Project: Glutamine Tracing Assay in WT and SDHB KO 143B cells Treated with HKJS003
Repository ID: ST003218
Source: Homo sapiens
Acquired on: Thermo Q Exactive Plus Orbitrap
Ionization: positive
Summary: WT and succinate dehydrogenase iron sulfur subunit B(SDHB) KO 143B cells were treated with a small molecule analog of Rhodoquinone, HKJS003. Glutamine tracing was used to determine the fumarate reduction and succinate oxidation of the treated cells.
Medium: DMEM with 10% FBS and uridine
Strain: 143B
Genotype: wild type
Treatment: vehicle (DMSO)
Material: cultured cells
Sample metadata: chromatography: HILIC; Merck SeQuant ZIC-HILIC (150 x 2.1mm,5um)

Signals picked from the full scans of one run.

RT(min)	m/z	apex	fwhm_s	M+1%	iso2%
2.05	449.349	2.1e5	10	-	-
2.05	720.551	2.0e5	19	50	-
2.05	800.616	2.0e5	19	77	-
2.05	505.412	1.8e5	9	-	-
2.05	87.176	1.8e5	13	-	-
2.05	749.617	1.7e5	22	45	-
2.05	408.369	1.6e5	17	-	-
2.05	81.393	1.6e5	16	-	-
2.05	796.583	1.4e5	13	-	-
2.05	798.599	1.3e5	14	59	-
2.05	692.523	1.1e5	11	-	-
2.05	664.527	1.1e5	11	-	-
2.05	424.363	1.0e5	19	-	-
2.05	81.171	9.9e4	10	-	-
2.05	554.177	9.9e4	9	-	-
2.05	78.280	9.7e4	11	-	-
2.05	690.508	9.3e4	11	-	-
2.05	79.953	8.1e4	11	-	-
2.05	319.284	7.7e4	19	-	-
2.05	862.631	7.0e4	9	-	-
2.05	798.563	6.8e4	9	-	-
2.05	90.066	6.6e4	7	-	-
2.05	82.952	6.3e4	6	-	-
2.08	84.621	3.5e5	16	-	-
2.08	690.543	3.1e5	14	47	-
2.08	79.841	1.8e5	14	-	-
2.08	391.342	1.6e5	10	-	-
2.08	304.176	1.5e5	10	-	-
2.08	113.060	1.4e5	17	-	-
2.08	125.000	1.3e5	20	-	-
2.08	702.508	1.1e5	10	-	-
2.08	436.400	9.3e4	16	-	-
2.08	839.632	7.8e4	10	-	-
2.08	676.492	7.7e4	6	-	-
2.08	78.504	7.4e4	10	-	-
2.08	150.103	7.3e4	7	-	-
2.10	732.585	2.8e5	16	42	-
2.10	84.508	2.3e5	20	-	-
2.10	432.238	1.3e5	10	-	-
2.10	676.456	9.8e4	13	-	-
2.10	83.067	9.2e4	19	-	-
2.10	82.732	9.0e4	14	-	-
2.10	377.229	5.7e4	9	-	-
2.12	331.227	2.6e5	11	-	-
2.12	775.603	1.9e5	22	-	-
2.12	345.275	1.8e5	7	-	-
2.12	171.138	1.6e5	11	-	-
2.12	246.152	1.3e5	10	-	-
2.12	387.180	1.2e5	7	-	-
2.12	243.183	1.1e5	9	-	-
2.12	313.216	9.9e4	10	-	-
2.12	140.011	9.7e4	16	-	-
2.12	650.440	8.2e4	7	-	-
2.12	404.207	7.3e4	6	-	-
2.15	367.132	3.1e5	7	-	-
2.15	526.315	1.1e5	9	-	-
2.15	277.201	9.6e4	13	-	-
2.15	729.591	7.0e4	10	-	-
2.17	343.227	2.2e5	11	-	-
2.17	361.237	2.0e5	13	-	-
2.17	183.078	2.0e5	10	-	-
2.17	373.237	1.9e5	10	-	-
2.17	524.299	1.9e5	11	-	-
2.17	550.351	1.5e5	7	-	-
2.17	798.634	1.4e5	24	67	-
2.17	424.306	1.3e5	10	-	-
2.17	98.985	1.1e5	20	-	-
2.17	606.450	8.9e4	6	-	-
2.17	583.325	8.4e4	7	-	-
2.19	689.559	1.8e5	13	-	-
2.19	78.175	1.4e5	16	-	-
2.19	123.081	1.4e5	33	-	-
2.19	634.481	1.4e5	11	-	-
2.19	599.320	1.2e5	7	-	-
2.19	428.374	9.5e4	10	-	-
2.19	146.154	6.1e4	9	-	-
2.19	172.976	6.1e4	10	-	-
2.22	550.387	2.6e5	11	-	-
2.22	482.325	2.4e5	13	30	-
2.22	251.164	1.9e5	16	-	-
2.22	272.132	1.9e5	9	-	-
2.22	228.196	1.9e5	23	-	-
2.22	506.361	1.3e5	10	-	-
2.22	570.356	8.3e4	7	-	-
2.22	166.134	6.8e4	48	-	-
2.24	426.358	2.8e5	11	34	-
2.24	480.309	2.5e5	10	26	-
2.24	233.154	1.4e5	17	-	-
2.24	454.293	1.4e5	9	-	-
2.24	238.180	1.2e5	9	-	-
2.24	422.174	1.1e5	9	-	-
2.24	811.668	1.1e5	17	-	-
2.24	284.222	1.1e5	7	-	-
2.24	568.340	9.3e4	7	-	-
2.24	536.373	8.5e4	27	-	-
2.27	480.345	4.1e5	10	27	-
2.27	436.355	3.3e5	10	-	-
2.27	307.111	3.0e5	9	-	-
2.27	366.148	2.6e5	9	-	-
2.27	813.684	2.6e5	22	54	-
2.27	408.195	2.2e5	9	-	-
2.27	544.340	2.0e5	9	-	-
2.27	438.298	1.9e5	10	-	-
2.27	520.337	1.8e5	13	-	-
2.27	189.069	1.8e5	7	-	-
2.27	466.330	1.8e5	14	-	-
2.27	510.357	1.7e5	11	-	-
2.27	399.358	1.2e5	9	-	-
2.27	546.355	1.2e5	10	-	-
2.27	161.042	1.0e5	7	-	-
2.27	776.643	9.9e4	23	-	-
2.27	494.361	7.5e4	13	-	-
2.27	97.065	7.0e4	39	-	-
2.27	137.071	5.1e4	13	-	-
2.29	408.324	2.1e5	7	-	-
2.29	373.062	1.8e5	7	-	-
2.29	251.185	1.3e5	11	-	-
2.29	288.290	1.2e5	20	-	-
2.29	398.327	8.8e4	7	-	-
2.29	393.206	8.0e4	197	-	-
2.29	258.279	7.4e4	7	-	-
2.29	121.101	6.9e4	76	-	-
2.29	608.386	6.8e4	7	-	-
2.31	500.354	2.0e5	10	-	-
2.31	353.048	1.0e5	6	-	-
2.31	508.341	9.4e4	11	-	-
2.31	518.322	9.4e4	9	-	-
2.31	167.129	6.4e4	139	-	-
2.31	380.337	5.2e4	9	-	-
2.34	371.327	3.9e5	9	-	-
2.34	272.258	1.8e5	13	-	-
2.34	372.310	1.1e5	7	-	-
2.34	220.170	1.0e5	19	-	-
2.34	120.081	9.8e4	13	-	-
2.34	564.359	9.3e4	7	-	-
2.34	491.361	8.1e4	7	-	-
2.34	223.169	5.4e4	13	-	-
2.36	468.309	3.6e5	10	-	-
2.36	230.248	3.4e5	9	-	-
2.36	476.307	1.8e5	13	-	-
2.36	274.274	1.7e5	13	-	-
2.36	287.081	1.5e5	7	-	-
2.36	218.154	1.3e5	12	-	-
2.36	280.264	1.0e5	13	-	-
2.36	212.118	9.5e4	43	-	-
2.36	314.233	8.1e4	6	-	-
2.36	268.263	7.0e4	9	-	-
2.36	815.695	6.9e4	27	-	-
2.39	244.191	2.7e5	9	-	-
2.39	432.281	2.3e5	9	-	-
2.39	298.274	2.2e5	13	-	-
2.39	116.082	6.2e4	88	-	-
2.41	188.144	1.4e5	14	-	-
2.41	424.363	6.6e4	150	-	-
2.41	272.107	6.3e4	9	-	-
2.41	193.144	6.0e4	7	-	-
2.43	388.254	3.4e5	9	-	-
2.43	240.232	2.3e5	9	-	-
2.43	246.243	1.1e5	10	-	-
2.43	265.112	8.7e4	6	-	-
2.43	286.274	6.8e4	9	-	-
2.43	190.032	5.9e4	9	-	-
2.43	551.632	5.5e4	12	-	-
2.46	344.228	3.8e5	7	-	-
2.46	219.113	1.2e5	9	-	-
2.46	245.186	1.1e5	7	-	-
2.46	254.248	7.2e4	9	-	-
2.46	230.175	6.7e4	22	-	-
2.46	475.321	4.9e4	143	-	-
2.48	327.201	9.3e4	6	-	-
2.48	316.285	8.9e4	10	-	-
2.48	265.130	8.3e4	7	-	-
2.51	300.202	3.9e5	6	-	-
2.51	176.074	3.4e5	4	-	-
2.51	283.175	2.9e5	6	-	-
2.51	180.102	2.0e5	9	-	-
2.51	184.061	1.8e5	6	-	-
2.51	284.197	1.7e5	12	-	-
2.51	202.086	1.6e5	10	-	-
2.51	231.170	9.3e4	6	-	-
2.51	232.191	4.9e4	23	-	-
2.53	573.238	3.3e5	6	-	-
2.53	302.305	2.3e5	14	-	-
2.53	256.176	1.5e5	4	-	-
2.53	194.081	1.2e5	27	-	-
2.53	186.113	1.1e5	35	-	-
2.53	196.097	9.4e4	7	-	-
2.53	134.064	9.3e4	98	-	-
2.53	292.108	7.6e4	7	-	-
2.53	133.086	6.6e4	23	-	-
2.53	163.123	6.5e4	6	-	-
2.53	222.112	5.4e4	6	-	-
2.53	326.378	5.2e4	7	-	-
2.53	216.160	4.5e4	17	-	-
2.53	702.538	4.2e4	17	-	-
2.55	515.170	7.8e4	12	-	-
2.55	213.123	4.9e4	32	-	-
2.55	130.166	4.7e4	30	-	-
2.55	112.095	4.1e4	17	-	-
2.58	352.075	1.1e5	16	-	-
2.58	89.060	7.7e4	52	-	-
2.58	168.978	7.5e4	163	-	-
2.58	134.071	6.8e4	30	-	-
2.58	576.466	6.3e4	131	-	-
2.58	420.332	5.8e4	137	-	-
2.58	182.129	5.7e4	95	-	-
2.58	118.091	5.1e4	22	-	-
2.58	400.244	4.9e4	26	-	-
2.58	269.248	4.9e4	39	-	-
2.58	139.076	4.7e4	10	-	-
2.58	164.120	4.3e4	10	-	-
2.60	156.981	1.0e5	37	-	-
2.60	688.200	7.5e4	157	-	-
2.60	377.229	5.0e4	82	-	-
2.60	127.050	4.1e4	17	-	-
2.63	128.954	1.8e5	10	-	-
2.63	223.123	8.6e4	14	-	-
2.63	83.086	4.8e4	14	-	-
2.63	188.111	3.9e4	16	-	-
2.63	84.064	3.3e4	7	-	-
2.63	234.185	3.3e4	13	-	-
2.65	130.154	1.1e5	26	-	-
2.65	115.095	5.6e4	46	-	-
2.65	184.133	5.0e4	30	-	-
2.65	167.016	4.8e4	27	-	-
2.65	108.057	4.5e4	10	-	-
2.65	237.185	4.2e4	16	-	-
2.65	193.109	4.0e4	20	-	-
2.65	137.059	3.4e4	9	-	-
2.68	118.082	5.2e4	65	-	-
2.68	183.092	4.5e4	9	-	-
2.68	180.138	4.1e4	6	-	-
2.68	182.154	3.5e4	17	-	-
2.70	215.158	3.5e4	19	-	-
2.72	167.118	5.3e4	94	-	-
2.72	208.133	4.8e4	61	-	-
2.72	111.067	4.1e4	56	-	-
2.72	122.060	4.0e4	19	-	-
2.72	205.086	3.8e4	13	-	-
2.75	128.954	1.8e5	9	-	-
2.75	100.040	4.9e4	39	-	-
2.75	236.165	3.6e4	26	-	-
2.77	267.145	3.1e5	22	15	-
2.77	172.097	1.1e5	52	-	-
2.77	264.125	4.5e4	42	-	-
2.77	227.176	4.2e4	17	-	-
2.77	130.065	3.7e4	9	-	-
2.77	289.274	3.1e4	12	-	-
2.80	94.046	4.3e4	27	-	-
2.80	336.311	3.5e4	12	-	-
2.80	87.045	3.3e4	10	-	-
2.80	120.091	3.2e4	19	-	-
2.80	187.108	3.1e4	10	-	-
2.84	101.116	4.0e4	59	-	-
2.84	214.984	3.9e4	13	-	-
2.84	120.056	3.2e4	14	-	-
2.84	211.133	3.2e4	10	-	-
2.87	171.138	7.8e4	113	-	-
2.87	118.091	5.2e4	20	-	-
2.87	126.055	5.0e4	30	-	-
2.87	163.133	3.8e4	12	-	-
2.89	162.058	1.5e5	29	-	-
2.89	332.331	1.4e5	29	29	-
2.89	168.123	7.0e4	22	-	-
2.89	144.175	5.8e4	97	-	-
2.89	658.510	5.7e4	130	-	-
2.89	561.475	3.9e4	17	-	-
2.92	169.076	2.6e5	13	-	-
2.92	702.537	5.9e4	90	-	-
2.92	106.087	5.0e4	33	-	-
2.92	183.124	4.3e4	65	-	-
2.92	147.055	4.2e4	20	-	-
2.92	108.058	3.5e4	16	-	-
2.92	234.185	3.1e4	7	-	-
2.94	126.970	4.3e4	25	-	-
2.94	149.096	3.9e4	23	-	-
2.94	85.040	3.8e4	13	-	-
2.96	168.102	5.3e4	121	-	-
2.96	388.342	4.8e4	27	-	-
2.96	291.102	4.2e4	14	-	-
2.96	313.176	4.0e4	20	-	-
2.96	178.036	3.6e4	39	-	-
2.99	283.122	7.5e4	42	-	-
2.99	260.186	4.2e4	29	-	-
2.99	285.335	3.4e4	7	-	-
3.01	206.139	2.7e5	19	-	-
3.01	312.363	2.4e5	45	23	-
3.01	116.053	8.9e4	172	-	-
3.01	185.165	6.5e4	152	-	-
3.01	538.390	4.4e4	35	-	-
3.01	107.967	3.4e4	22	-	-
3.04	161.071	1.3e5	13	-	-
3.04	96.056	4.4e4	58	-	-
3.04	112.095	3.5e4	16	-	-
3.06	301.088	1.3e5	17	-	-
3.06	171.186	8.1e4	30	-	-
3.06	149.082	6.8e4	146	-	-
3.06	296.045	4.7e4	12	-	-
3.06	302.085	4.5e4	10	-	-
3.08	284.331	1.6e5	32	-	-
3.08	130.155	1.1e5	39	-	-
3.08	120.102	7.9e4	10	-	-
3.08	198.149	5.1e4	23	-	-
3.08	180.067	4.3e4	30	-	-
3.08	170.154	3.5e4	35	-	-
3.08	134.097	3.3e4	13	-	-
3.08	209.140	3.2e4	9	-	-
3.11	299.094	2.5e5	19	-	-
3.11	304.300	2.1e5	20	22	-
3.11	148.087	6.8e4	149	-	-
3.11	180.113	4.8e4	26	-	-
3.11	179.093	4.8e4	79	-	-
3.11	129.139	4.8e4	40	-	-
3.11	153.139	4.5e4	16	-	-
3.11	761.221	3.9e4	38	-	-
3.11	99.067	3.3e4	19	-	-
3.13	522.598	7.4e4	130	-	-
3.13	551.632	6.7e4	101	-	-
3.13	165.102	5.2e4	139	-	-
3.16	218.081	1.4e5	29	-	-
3.16	137.059	5.7e4	45	-	-
3.16	186.185	3.6e4	16	-	-
3.16	133.076	3.5e4	9	-	-
3.18	244.264	5.6e4	51	-	-
3.18	263.082	5.1e4	39	-	-
3.18	81.070	3.9e4	14	-	-
3.21	187.108	4.1e4	19	-	-
3.21	141.091	3.0e4	17	-	-
3.23	146.060	3.0e5	14	-	-
3.23	560.471	1.1e5	134	-	-
3.23	269.247	5.0e4	29	-	-
3.23	155.082	4.7e4	52	-	-
3.23	202.144	4.4e4	49	-	-
3.23	106.087	4.0e4	45	-	-
3.23	163.123	3.9e4	12	-	-
3.23	135.067	3.5e4	12	-	-
3.25	213.124	4.4e4	19	-	-
3.25	192.069	3.5e4	19	-	-
3.28	237.135	1.1e5	17	-	-
3.28	119.061	5.3e4	12	-	-
3.28	236.165	3.9e4	13	-	-
3.28	232.170	3.8e4	13	-	-
3.30	235.119	1.1e5	17	-	-
3.30	164.082	5.9e4	16	-	-
3.30	107.086	3.7e4	13	-	-
3.30	184.133	3.5e4	25	-	-
3.33	355.063	1.5e5	16	-	-
3.33	130.155	1.1e5	38	-	-
3.33	120.048	5.5e4	16	-	-
3.33	237.185	4.6e4	16	-	-
3.33	399.027	4.4e4	16	-	-
3.33	135.081	4.2e4	9	-	-
3.33	172.112	3.3e4	17	-	-
3.35	124.053	7.9e4	12	-	-
3.35	115.095	4.1e4	64	-	-
3.35	178.087	3.5e4	7	-	-
3.35	590.426	3.5e4	33	-	-
3.37	178.131	8.2e4	51	-	-
3.37	167.087	6.3e4	12	-	-
3.37	119.086	5.5e4	33	-	-
3.37	214.984	5.2e4	81	-	-
3.37	180.150	5.1e4	123	-	-
3.37	100.040	4.9e4	29	-	-
3.37	215.158	4.0e4	40	-	-
3.40	97.040	1.8e5	13	-	-
3.40	178.129	7.9e4	35	-	-
3.40	160.043	7.2e4	43	-	-
3.40	119.049	7.2e4	48	-	-
3.40	170.129	6.1e4	32	-	-
3.40	83.086	4.9e4	92	-	-
3.40	126.970	4.4e4	19	-	-
3.40	97.065	4.0e4	17	-	-
3.40	111.021	3.8e4	13	-	-
3.40	168.123	3.8e4	35	-	-
3.40	211.169	3.6e4	14	-	-
3.40	272.186	3.6e4	23	-	-
3.40	277.118	3.5e4	12	-	-
3.42	128.954	2.5e5	39	-	-
3.42	168.090	2.0e5	13	-	-
3.42	117.066	6.6e4	134	-	-
3.42	130.098	5.6e4	139	-	-
3.42	234.185	4.2e4	101	-	-
3.42	761.219	4.1e4	12	-	-
3.42	181.097	3.6e4	13	-	-
3.42	171.102	3.2e4	13	-	-
3.45	130.123	1.9e5	12	-	-
3.45	148.043	1.7e5	17	-	-
3.45	139.098	1.7e5	25	-	-
3.45	198.149	9.1e4	12	-	-
3.45	196.133	8.8e4	81	-	-
3.45	132.081	7.8e4	98	-	-
3.45	248.237	6.2e4	101	-	-
3.45	146.118	5.6e4	14	-	-
3.45	124.112	5.5e4	55	-	-
3.45	468.390	5.3e4	46	-	-
3.45	85.040	4.3e4	59	-	-
3.45	188.111	4.3e4	107	-	-
3.45	289.274	4.2e4	35	-	-
3.45	127.098	4.0e4	32	-	-
3.45	236.060	3.8e4	61	-	-
